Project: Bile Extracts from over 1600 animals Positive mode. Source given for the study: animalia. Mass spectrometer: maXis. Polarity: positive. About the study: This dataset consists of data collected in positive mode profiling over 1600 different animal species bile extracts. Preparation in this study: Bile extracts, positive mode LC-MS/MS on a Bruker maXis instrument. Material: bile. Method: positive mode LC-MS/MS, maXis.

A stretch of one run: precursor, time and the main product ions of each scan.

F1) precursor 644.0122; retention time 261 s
m/z 554.2460  100 / 555.2545  34 / 554.1678  12 / 246.2480  11 / 462.2544  10 / 556.2394  9 / 572.2415  9 / 184.0741  8 / 208.0648  8 / 555.1739  8 / 152.0628  7 / 107.0871  7 / 285.2321  7 / 337.2389  7 / 190.0604  7 / 644.0115  6 / 554.1058  6 / 322.1210  6 / 556.2040  6 / 303.1277  5 / 104.1099  5 / 160.0586  5 / 529.1354  5 / 559.8419  5 / 237.1149  5 / 255.2055  5 / 318.1086  5 / 602.0029  5

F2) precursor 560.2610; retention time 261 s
m/z 560.2632  100 / 558.2407  13 / 554.2315  11 / 555.2319  7 / 337.2527  6 / 557.2612  6 / 524.2424  6 / 506.2046  5 / 338.2601  5 / 271.0558  4 / 323.1385  4 / 120.0427  4 / 337.2186  3 / 197.1191  3 / 552.2184  3 / 227.1344  3 / 319.1885  3 / 383.2718  3 / 504.2329  3 / 319.2282  3 / 556.2429  3 / 339.2586  3 / 539.2203  3 / 218.1443  3 / 348.2505  3 / 160.0804  3 / 187.1496  3 / 213.1655  3

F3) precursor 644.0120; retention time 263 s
m/z 554.2390  100 / 555.2526  29 / 291.1728  18 / 462.2724  16 / 572.2564  9 / 184.0757  8 / 168.1045  8 / 556.2524  8 / 246.2263  7 / 275.1764  6 / 537.2393  6 / 536.2451  6 / 405.1557  6 / 201.1305  6 / 292.1727  6 / 644.0027  6 / 203.1824  6 / 409.1072  6 / 227.1847  5 / 215.1063  5 / 227.1139  5 / 235.0903  5 / 383.3155  5 / 293.1805  5 / 337.2553  5 / 219.1055  5 / 554.1116  5 / 97.0562  5

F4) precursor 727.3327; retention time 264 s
m/z 191.1780  100 / 263.1621  54 / 453.3344  42 / 203.1770  22 / 454.3401  17 / 247.1636  17 / 217.1560  16 / 249.1474  14 / 201.1627  14 / 407.3353  13 / 217.1981  12 / 189.1626  11 / 551.3041  10 / 264.1696  9 / 250.1580  8 / 161.1289  8 / 203.1472  7 / 505.2844  7 / 145.1002  6 / 192.1830  6 / 121.1024  6 / 554.2358  6 / 175.1513  6 / 407.2948  6 / 291.1884  6 / 135.1140  6 / 95.0888  6 / 205.1514  6

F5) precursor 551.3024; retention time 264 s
m/z 184.0740  100 / 536.2375  45 / 518.2273  21 / 104.1066  12 / 191.1798  11 / 500.2028  9 / 536.3363  9 / 148.0033  9 / 217.1604  8 / 536.1685  7 / 189.1541  6 / 109.1038  6 / 185.0844  6 / 258.0975  6 / 536.0801  6 / 187.1463  5 / 201.1639  5 / 173.1359  5 / 263.1674  5 / 551.2953  5 / 534.3199  5 / 395.2510  5 / 184.0315  5 / 502.2281  5 / 537.2425  5 / 203.1785  5 / 455.3055  4 / 121.0950  4

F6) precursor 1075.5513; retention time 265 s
m/z 560.2661  100 / 520.2643  26 / 538.2667  23 / 561.2503  22 / 1073.5085  21 / 560.1987  21 / 542.2440  17 / 462.2779  14 / 554.2383  13 / 542.1976  12 / 480.2735  11 / 1057.5778  10 / 538.1439  10 / 521.2828  10 / 540.2891  9 / 544.2370  8 / 481.2808  8 / 543.2558  7 / 498.2948  7 / 325.1146  6 / 500.2870  6 / 501.2278  6 / 184.0530  6 / 542.1585  6 / 500.2120  6 / 651.3401  6 / 148.0058  6 / 394.3224  6

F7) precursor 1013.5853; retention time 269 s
m/z 498.2892  100 / 480.2781  64 / 462.2673  61 / 481.2836  24 / 520.2693  20 / 337.2509  19 / 499.2829  19 / 463.2725  18 / 355.2577  10 / 373.2759  8 / 481.2273  8 / 309.2544  6 / 338.2563  5 / 516.3041  5 / 521.2785  5 / 500.2827  5 / 498.1734  4 / 464.2897  4 / 502.2530  4 / 542.2587  4 / 482.2848  4 / 464.2574  4 / 356.2570  4 / 373.2230  3 / 542.2243  3 / 497.3250  3 / 499.1738  3 / 463.1631  3

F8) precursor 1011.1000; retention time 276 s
m/z 522.2845  100 / 464.2813  94 / 500.3023  83 / 482.2935  53 / 523.2883  32 / 501.3058  28 / 465.2835  28 / 999.6016  18 / 483.2963  15 / 1000.6073  11 / 524.2876  9 / 504.2751  9 / 466.2805  8 / 462.2625  7 / 502.3054  7 / 498.2857  6 / 480.2725  5 / 484.2990  5 / 1001.6000  4 / 516.3039  4 / 525.2887  3 / 505.2883  3 / 503.2936  3 / 397.2756  2 / 482.1896  2 / 1002.6125  2

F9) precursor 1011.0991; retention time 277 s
m/z 522.2852  100 / 464.2812  90 / 500.3016  78 / 482.2909  47 / 523.2914  28 / 465.2845  27 / 501.3062  23 / 999.6018  14 / 483.2942  13 / 524.2864  9 / 502.3024  9 / 1000.6093  8 / 466.2815  8 / 498.2868  7 / 504.2749  7 / 462.2665  6 / 480.2707  4 / 1001.6057  4 / 484.2841  3 / 516.2985  3 / 505.2849  3 / 525.2838  2 / 397.2724  2

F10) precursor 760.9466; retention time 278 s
m/z 464.2815  100 / 522.2858  88 / 465.2849  32 / 504.2766  29 / 523.2906  25 / 482.2937  18 / 500.3033  16 / 466.2859  10 / 486.2629  9 / 524.2867  8 / 397.2729  8 / 505.2765  7 / 339.2667  4 / 501.3042  4 / 483.2937  4 / 148.0040  3 / 487.2619  2 / 506.2801  2 / 126.0241  2

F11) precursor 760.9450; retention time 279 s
m/z 464.2810  100 / 522.2850  80 / 465.2835  29 / 504.2758  28 / 523.2851  22 / 500.3039  14 / 482.2944  13 / 397.2681  10 / 486.2644  9 / 524.2879  8 / 466.2820  8 / 505.2751  8 / 339.2691  7 / 501.3081  4 / 483.2958  4 / 398.2701  3 / 467.2864  3 / 126.0214  2

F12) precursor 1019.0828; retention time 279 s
m/z 522.2853  100 / 464.2820  84 / 500.3028  68 / 482.2913  34 / 523.2896  28 / 465.2850  24 / 501.3046  20 / 483.2932  14 / 462.2688  13 / 480.2789  11 / 498.2881  11 / 504.2750  9 / 502.3058  8 / 466.2846  8 / 999.6068  7 / 524.2912  6 / 484.2911  6 / 481.2802  5 / 516.2938  5 / 463.2687  4 / 544.2676  4 / 1000.6079  4 / 499.2981  3 / 517.2860  3 / 965.5114  3 / 467.2811  3 / 505.2737  3 / 397.2700  2

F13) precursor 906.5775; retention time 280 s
m/z 464.2816  100 / 465.2842  31 / 482.2930  14 / 500.3051  10 / 466.2858  8 / 339.2697  6 / 483.2919  4 / 501.3096  4

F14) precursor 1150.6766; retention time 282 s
m/z 464.2823  100 / 465.2849  35 / 482.2953  22 / 500.3022  19 / 466.2739  7 / 501.3044  7 / 483.2967  6 / 339.2728  3

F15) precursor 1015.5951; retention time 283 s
m/z 464.2816  100 / 465.2851  35 / 522.2858  29 / 462.2656  28 / 500.3047  22 / 482.2891  20 / 523.2878  12 / 480.2773  11 / 466.2853  11 / 504.2722  10 / 501.3076  9 / 483.2964  8 / 463.2701  7 / 524.2878  6 / 498.2872  5 / 339.2674  5 / 965.5088  5 / 481.2827  3 / 505.2800  3 / 486.2662  3 / 337.2528  3 / 484.2883  3 / 397.2679  2 / 516.2964  2

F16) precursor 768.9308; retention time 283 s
m/z 464.2812  100 / 465.2867  30 / 522.2868  16 / 482.2863  11 / 500.3048  9 / 504.2711  9 / 466.2780  8 / 544.2611  6 / 538.2817  5 / 339.2658  5 / 502.2342  3 / 397.2615  3 / 523.2841  3 / 483.3010  3 / 126.0178  2 / 501.2936  2 / 486.2726  2

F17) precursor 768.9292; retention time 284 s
m/z 464.2786  100 / 465.2830  30 / 522.2880  17 / 482.2961  12 / 466.2810  9 / 504.2687  8 / 500.3025  8 / 544.2736  7 / 339.2703  7 / 538.2719  5 / 523.2939  5 / 340.2730  4 / 502.2126  3 / 501.2996  3 / 397.2685  3 / 208.0648  3 / 483.2903  3 / 321.2557  3 / 486.2663  3 / 522.2195  2 / 464.1269  2 / 302.1444  2

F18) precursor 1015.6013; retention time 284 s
m/z 464.2818  100 / 465.2858  33 / 462.2639  28 / 522.2826  28 / 482.2930  22 / 500.3017  21 / 523.2879  11 / 466.2823  11 / 480.2761  10 / 504.2722  9 / 463.2686  7 / 498.2871  7 / 501.3092  7 / 483.2970  7 / 339.2661  5 / 337.2535  5 / 505.2752  4 / 965.5074  4 / 524.2921  3 / 397.2692  3 / 481.2838  3 / 484.2889  3 / 467.2930  2

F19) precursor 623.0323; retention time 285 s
m/z 540.0063  100 / 623.0324  98 / 477.9881  43 / 558.0165  37 / 475.9932  25 / 393.9702  24 / 455.9872  19 / 413.9757  16 / 331.9531  13 / 415.9722  13 / 541.0103  13 / 351.9594  10 / 457.9852  8 / 289.9435  7 / 395.9669  5 / 353.9567  5 / 478.9879  5 / 333.9468  5 / 373.9630  4 / 287.9490  4 / 291.9377  4 / 290.9274  4 / 559.0183  4 / 269.9364  4 / 352.9477  4

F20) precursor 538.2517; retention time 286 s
m/z 538.2499  100 / 520.2438  29 / 184.0756  21 / 502.2263  14 / 521.2433  10 / 148.0031  6 / 503.2433  5 / 413.2502  4 / 395.2462  3 / 359.2426  3 / 520.1518  3 / 522.2423  3 / 484.2478  3 / 518.3232  2 / 536.3293  2 / 519.3317  2 / 104.1096  2 / 184.0298  1 / 464.2816  1 / 485.2637  1 / 185.0785  1 / 117.0692  1 / 130.9860  1 / 518.1890  1 / 311.0659  1 / 347.0065  1 / 319.2497  1 / 237.1139  1

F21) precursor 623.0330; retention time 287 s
m/z 540.0053  100 / 623.0308  93 / 477.9894  40 / 558.0180  36 / 475.9928  22 / 393.9709  21 / 455.9871  20 / 413.9763  15 / 415.9717  15 / 541.0099  11 / 331.9516  11 / 351.9606  9 / 289.9425  7 / 457.9822  7 / 353.9551  5 / 269.9368  5 / 290.9262  5 / 291.9376  5 / 287.9462  4 / 395.9666  4 / 478.9861  4 / 329.9584  4 / 373.9620  4 / 349.9658  4 / 352.9485  4 / 559.0182  4 / 311.9498  3 / 333.9518  3

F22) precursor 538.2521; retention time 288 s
m/z 538.2512  100 / 184.0738  34 / 520.2385  25 / 502.2269  12 / 521.2435  7 / 148.0056  6 / 522.2420  5 / 503.2397  5 / 104.1076  3 / 522.2025  2 / 413.2460  2 / 201.1604  2 / 185.0709  2 / 251.1859  2 / 519.1973  2 / 124.9994  1 / 242.1825  1 / 377.2530  1 / 484.2563  1 / 105.1101  1 / 464.2849  1 / 175.0813  1 / 337.2525  1 / 521.1785  1 / 505.1975  1 / 107.0781  1 / 459.3140  1 / 518.3157  1

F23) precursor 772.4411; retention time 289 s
m/z 464.2817  100 / 522.2888  47 / 465.2861  35 / 544.2740  28 / 466.2891  15 / 504.2665  12 / 523.2916  11 / 482.2907  10 / 500.3097  10 / 397.2531  7 / 545.2731  6 / 339.2662  6 / 523.1964  6 / 502.2222  5 / 147.9982  5 / 340.2717  4 / 484.2793  4 / 486.2812  4 / 504.2157  4 / 328.1616  4 / 486.2482  4 / 505.2865  4 / 483.3033  4 / 520.2524  4 / 464.1606  3 / 524.2885  3 / 465.1755  3 / 538.2648  3

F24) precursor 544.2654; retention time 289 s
m/z 544.2655  100 / 538.2467  10 / 526.2433  9 / 242.0090  5 / 518.1968  5 / 339.2644  4 / 184.0689  4 / 524.2485  4 / 198.1345  3 / 244.0118  3 / 542.2494  3 / 506.2289  3 / 520.2285  3 / 243.1905  3 / 254.1326  3 / 255.2082  3 / 161.1338  3 / 275.1979  3 / 356.1945  3 / 541.2225  3 / 524.2118  3 / 508.2660  3 / 508.2363  3 / 151.1181  2 / 178.0600  2 / 217.1178  2 / 223.9938  2 / 509.2552  2

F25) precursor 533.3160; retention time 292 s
m/z 399.3246  100 / 381.3157  69 / 184.0745  67 / 400.3272  32 / 382.3176  19 / 255.2108  17 / 213.1614  14 / 363.3022  14 / 253.1923  12 / 104.1081  11 / 461.2697  10 / 227.1805  10 / 479.2750  10 / 417.3321  9 / 241.1939  9 / 462.2629  8 / 199.1491  8 / 175.1480  8 / 145.1004  7 / 201.1639  7 / 215.1799  7 / 159.1183  7 / 364.3130  6 / 147.1137  6 / 281.2228  6 / 480.2623  5 / 185.1304  5 / 107.0832  5

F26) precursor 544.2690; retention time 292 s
m/z 544.2670  100 / 538.2565  10 / 526.2604  5 / 184.0670  4 / 508.2637  4 / 518.2097  4 / 399.3214  3 / 542.2232  3 / 525.2435  3 / 538.2072  3 / 180.1092  3 / 475.2478  3 / 373.2182  3 / 315.2073  3 / 368.1984  3 / 371.2250  3 / 475.3236  2 / 536.2263  2 / 509.2460  2 / 118.0791  2 / 215.1761  2 / 147.0831  2 / 218.0544  2 / 186.0328  2 / 296.0695  2 / 354.1090  2 / 514.2648  2 / 159.0823  2

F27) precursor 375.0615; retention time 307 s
m/z 343.0345  100 / 325.0247  47 / 307.0142  34 / 344.0355  15 / 293.0540  13 / 297.0328  13 / 277.0577  10 / 249.0650  10 / 329.0190  10 / 308.0185  9 / 326.0234  8 / 264.0493  7 / 345.0344  6 / 278.0580  5 / 327.0415  4 / 310.0591  3 / 265.0563  3 / 328.0702  3 / 309.0331  3 / 263.0415  2 / 342.9343  2 / 330.0241  2 / 324.9550  2 / 296.9862  2 / 327.9941  2 / 277.0054  2

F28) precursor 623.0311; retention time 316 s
m/z 540.0059  100 / 623.0304  89 / 477.9868  41 / 558.0201  29 / 393.9702  25 / 475.9948  22 / 455.9867  22 / 331.9522  15 / 415.9751  14 / 413.9773  13 / 541.0094  11 / 289.9456  9 / 351.9582  9 / 457.9885  7 / 291.9367  6 / 373.9673  6 / 478.9841  6 / 329.9622  5 / 311.9470  5 / 395.9666  5 / 559.0249  5 / 416.9617  5 / 333.9495  5 / 290.9298  4 / 269.9397  4 / 125.9914  4 / 287.9470  4 / 309.9535  4

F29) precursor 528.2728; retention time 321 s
m/z 528.2722  100 / 203.1786  6 / 187.1481  5 / 120.0820  4 / 184.0550  4 / 520.2340  3 / 277.1806  3 / 208.0636  3 / 202.1099  3 / 326.1970  3 / 154.0981  3 / 133.0910  3 / 331.1798  3 / 130.0898  3 / 135.1115  2 / 143.0862  2 / 361.1836  2 / 293.1782  2 / 172.1154  2 / 293.2079  2 / 159.0729  2 / 161.1374  2 / 281.1548  2 / 147.1148  2 / 175.1578  2 / 205.1325  2 / 214.1483  2 / 299.2392  2

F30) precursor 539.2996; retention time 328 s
m/z 459.3420  100 / 184.0727  32 / 460.3471  30 / 441.3319  22 / 442.3375  7 / 461.3491  4 / 477.3507  4 / 459.2310  3

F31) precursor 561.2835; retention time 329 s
m/z 561.2836  100 / 142.9379  46 / 461.3013  17 / 462.3061  6 / 559.2551  5 / 144.9326  5 / 459.3534  4 / 441.3244  4 / 173.1311  3 / 464.3146  3 / 365.3075  3 / 463.2871  3 / 146.9806  3 / 231.1338  3 / 305.2442  3 / 442.3338  3 / 157.1027  3 / 558.3052  3 / 224.1515  2 / 184.0716  2 / 279.1474  2 / 288.0605  2 / 283.2401  2 / 197.1361  2 / 365.3380  2 / 543.2797  2 / 354.1551  2 / 223.1324  2

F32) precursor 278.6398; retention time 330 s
m/z 184.0718  100 / 104.1068  25 / 216.9788  24 / 149.0126  24 / 228.9793  22 / 240.1001  12 / 131.0038  10 / 246.9910  9 / 190.9614  9 / 162.9497  7 / 198.9689  7 / 254.9814  6 / 181.0203  6 / 112.9895  6 / 136.9322  6 / 185.0782  6 / 258.0392  5 / 124.9999  5 / 192.9576  5 / 210.9666  5 / 190.9407  5 / 172.9541  5 / 150.0203  5 / 163.0188  4 / 167.0242  4 / 244.0359  3 / 244.0159  3 / 224.1077  3

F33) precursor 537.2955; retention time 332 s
m/z 481.2313  100 / 104.1068  29 / 459.3457  25 / 441.3294  19 / 146.9803  18 / 482.2361  11 / 184.0735  10 / 335.2557  9 / 460.3502  7 / 463.2872  6 / 189.1626  5 / 173.1320  5 / 365.3165  4 / 502.2570  4 / 383.3339  4 / 148.0054  4 / 357.2358  4 / 442.3394  3 / 171.1203  3 / 395.2516  3 / 177.1619  3 / 229.1189  3 / 384.3378  3 / 464.2967  3 / 183.1191  3 / 231.1404  3 / 484.2332  3 / 133.0979  2

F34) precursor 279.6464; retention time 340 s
m/z 184.0743  100 / 240.0992  51 / 216.9789  30 / 181.0256  26 / 124.9995  19 / 104.1075  16 / 149.0140  12 / 190.9612  10 / 258.0423  7 / 228.9781  7 / 185.0800  7 / 172.9525  6 / 150.0382  6 / 241.1034  6 / 240.0383  5 / 198.9663  5 / 162.9457  5 / 131.0019  5 / 210.9658  4 / 167.0442  4 / 180.9509  4 / 246.9627  4 / 112.9904  4 / 224.1066  4 / 139.0248  3 / 163.0193  3 / 154.9413  3 / 246.9879  3

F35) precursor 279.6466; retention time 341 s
m/z 184.0725  100 / 240.0983  44 / 181.0289  20 / 125.0030  15 / 190.9627  12 / 216.9769  10 / 149.0174  8 / 240.0556  7 / 104.1073  7 / 112.9881  6 / 131.0056  6 / 198.9661  5 / 254.9904  5 / 186.0807  5 / 167.0204  5 / 185.0830  5 / 258.0368  5 / 166.0648  5 / 138.1311  5 / 162.9473  4 / 184.0147  4 / 233.1374  4 / 218.1608  4 / 241.0938  4 / 206.1083  4 / 228.9745  4 / 154.9291  3 / 257.1135  3

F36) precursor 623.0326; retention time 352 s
m/z 623.0338  100 / 540.0057  97 / 477.9885  40 / 558.0173  39 / 475.9966  24 / 455.9883  21 / 393.9744  17 / 413.9771  15 / 541.0053  14 / 331.9510  14 / 415.9685  9 / 351.9501  7 / 457.9880  7 / 475.9482  6 / 269.9441  6 / 289.9364  6 / 291.9417  5 / 371.9679  5 / 353.9528  5 / 290.9267  5 / 311.9493  5 / 395.9684  5 / 559.0114  5 / 539.8890  4 / 247.9350  4 / 329.9583  4 / 478.9707  4 / 602.0085  4

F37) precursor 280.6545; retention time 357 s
m/z 184.0730  100 / 240.0979  51 / 124.9994  30 / 149.0119  16 / 216.9756  15 / 181.0235  12 / 228.9842  11 / 190.9554  8 / 104.1055  8 / 241.1073  7 / 258.0406  6 / 210.9689  6 / 180.9654  6 / 167.0187  6 / 185.0750  6 / 210.0890  5 / 131.0058  4 / 167.0007  4 / 224.0916  4 / 149.1360  4 / 264.0459  4 / 246.9879  4 / 198.9757  4 / 107.0874  4 / 150.0390  3 / 95.0742  3 / 177.0233  3 / 136.9223  3

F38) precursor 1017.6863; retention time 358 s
m/z 184.0732  100 / 496.3379  36 / 522.3521  31 / 518.3161  11 / 544.3326  11 / 497.3414  11 / 104.1075  10 / 523.3568  8 / 520.3429  8 / 1017.6924  6 / 185.0780  5 / 485.2652  4 / 478.3267  3 / 519.3251  3 / 545.3360  3 / 459.2506  3 / 524.3618  2

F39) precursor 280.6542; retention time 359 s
m/z 184.0734  100 / 240.0963  51 / 216.9795  38 / 124.9992  19 / 104.1046  15 / 181.0271  15 / 190.9652  14 / 185.0760  11 / 228.9742  10 / 149.0155  9 / 167.0218  9 / 112.9932  9 / 211.0959  8 / 109.1053  8 / 198.9679  7 / 214.9620  7 / 172.9594  7 / 240.0351  7 / 173.1360  7 / 105.1104  6 / 162.9425  6 / 258.0435  6 / 278.1974  6 / 123.1167  6 / 119.9076  5 / 107.0903  5 / 131.0002  5 / 121.1020  5

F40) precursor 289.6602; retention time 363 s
m/z 256.0051  100 / 240.0974  53 / 184.0745  49 / 214.9408  48 / 270.9677  42 / 274.0122  38 / 124.9962  34 / 237.9938  25 / 252.9534  23 / 256.9980  17 / 95.0842  16 / 279.0799  13 / 121.1000  12 / 240.9481  9 / 254.0048  9 / 232.9593  9 / 188.9311  9 / 190.9626  8 / 250.9597  8 / 236.9759  8 / 131.0016  8 / 241.0991  8 / 258.9721  8 / 216.9812  7 / 228.9703  7 / 212.9469  7 / 229.9712  7 / 234.9462  7

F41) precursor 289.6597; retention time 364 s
m/z 255.9981  100 / 240.0993  87 / 214.9428  50 / 184.0702  48 / 274.0071  29 / 252.9524  26 / 270.9650  25 / 237.9836  23 / 125.0018  21 / 185.0670  17 / 181.0244  17 / 196.9320  12 / 121.1006  11 / 257.0092  11 / 104.1052  11 / 210.9679  9 / 269.0737  9 / 217.0313  8 / 164.9900  7 / 207.9987  7 / 184.0037  7 / 188.9176  7 / 268.9492  6 / 109.0901  6 / 163.0178  6 / 190.9600  6 / 241.1063  6 / 258.0050  6

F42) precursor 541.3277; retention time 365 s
m/z 485.2620  100 / 104.1070  32 / 146.9819  11 / 339.2870  11 / 486.2664  9 / 504.3453  3 / 184.0737  3 / 483.2463  2

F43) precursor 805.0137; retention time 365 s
m/z 544.3367  100 / 104.1078  42 / 485.2630  37 / 545.3367  27 / 184.0756  9 / 486.2656  9 / 522.3501  8 / 485.1901  7 / 546.3347  5 / 486.2083  3 / 105.1020  3 / 544.1644  3 / 532.3459  3 / 339.2963  3 / 547.3243  2 / 541.8296  2 / 504.3424  2 / 487.2717  2

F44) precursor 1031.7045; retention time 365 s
m/z 510.3553  100 / 522.3541  96 / 184.0734  63 / 104.1070  43 / 523.3569  32 / 511.3664  29 / 544.3366  26 / 485.2546  13 / 1031.7107  13 / 185.0778  12 / 532.3359  11 / 492.3438  9 / 545.3503  9 / 504.3395  8 / 533.3197  6 / 520.3379  6 / 524.3595  5 / 512.3662  5 / 523.2927  5 / 522.2386  4 / 473.2575  4 / 533.2736  3 / 544.2534  3 / 625.4561  3 / 258.1071  3 / 613.4536  3 / 519.3249  3 / 523.2320  3

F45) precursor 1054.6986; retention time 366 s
m/z 544.3363  100 / 532.3396  44 / 522.3566  35 / 104.1066  26 / 545.3354  18 / 1054.6957  16 / 533.3383  12 / 523.3314  9 / 546.3380  7 / 105.1120  7 / 485.2650  6 / 523.3675  5 / 510.3575  4 / 473.2565  4 / 184.0770  4 / 534.3401  3 / 544.1803  3 / 522.2744  3 / 518.3279  3 / 542.3260  3 / 545.2582  3 / 518.2855  3 / 547.3340  3 / 480.2734  2 / 536.3665  2 / 485.1642  2 / 519.3289  2 / 524.3590  2

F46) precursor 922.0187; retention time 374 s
m/z 922.0157  100 / 184.0773  10 / 104.1063  10 / 544.3271  8 / 317.2064  5 / 340.1924  5 / 509.2725  4 / 377.0557  4 / 421.2244  4 / 739.9924  4 / 531.2273  4 / 297.1318  4 / 538.2559  4 / 569.3304  4 / 581.2188  4

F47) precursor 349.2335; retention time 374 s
m/z 349.2292  100 / 209.1160  6 / 211.1349  5 / 308.2586  5 / 112.0741  4 / 235.1392  4 / 280.2813  4 / 226.1172  4 / 123.1195  3 / 143.0019  3 / 131.0919  3 / 285.0407  3 / 308.9669  3 / 130.0739  3

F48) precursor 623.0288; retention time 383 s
m/z 540.0052  100 / 623.0316  93 / 477.9880  38 / 558.0161  29 / 393.9671  25 / 455.9826  23 / 475.9910  20 / 413.9768  15 / 541.0065  15 / 415.9743  13 / 351.9583  11 / 331.9550  10 / 287.9471  9 / 289.9470  7 / 269.9401  7 / 478.9843  6 / 352.9407  6 / 457.9888  5 / 267.9398  5 / 373.9727  5 / 329.9593  5 / 371.9735  5 / 391.9700  5 / 411.9814  5 / 125.9911  5 / 291.9424  5 / 415.9310  5 / 477.9198  5

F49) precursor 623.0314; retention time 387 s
m/z 540.0065  100 / 623.0316  78 / 477.9882  39 / 558.0190  30 / 393.9713  24 / 415.9684  23 / 475.9944  23 / 331.9571  19 / 455.9929  18 / 413.9732  13 / 541.0087  11 / 269.9391  8 / 351.9571  8 / 289.9448  8 / 287.9513  7 / 329.9541  7 / 478.9936  7 / 373.9622  7 / 416.9694  6 / 539.9117  6 / 353.9572  6 / 457.9823  6 / 290.9266  5 / 411.9766  5 / 125.9919  5 / 414.9849  5 / 354.9381  5 / 395.9635  5

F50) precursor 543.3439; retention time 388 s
m/z 487.2804  100 / 104.1070  36 / 485.2585  17 / 146.9814  14 / 341.3016  14 / 488.2880  11 / 483.2310  6 / 184.0719  6 / 486.2682  5 / 164.9906  4 / 339.2896  3 / 240.1008  2 / 484.2458  2 / 487.1206  2 / 140.0641  2 / 337.2774  2

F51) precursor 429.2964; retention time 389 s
m/z 429.2961  100 / 366.3093  5 / 107.0744  2 / 427.2677  2 / 320.2962  2 / 109.1012  2 / 272.1982  2 / 184.0733  2
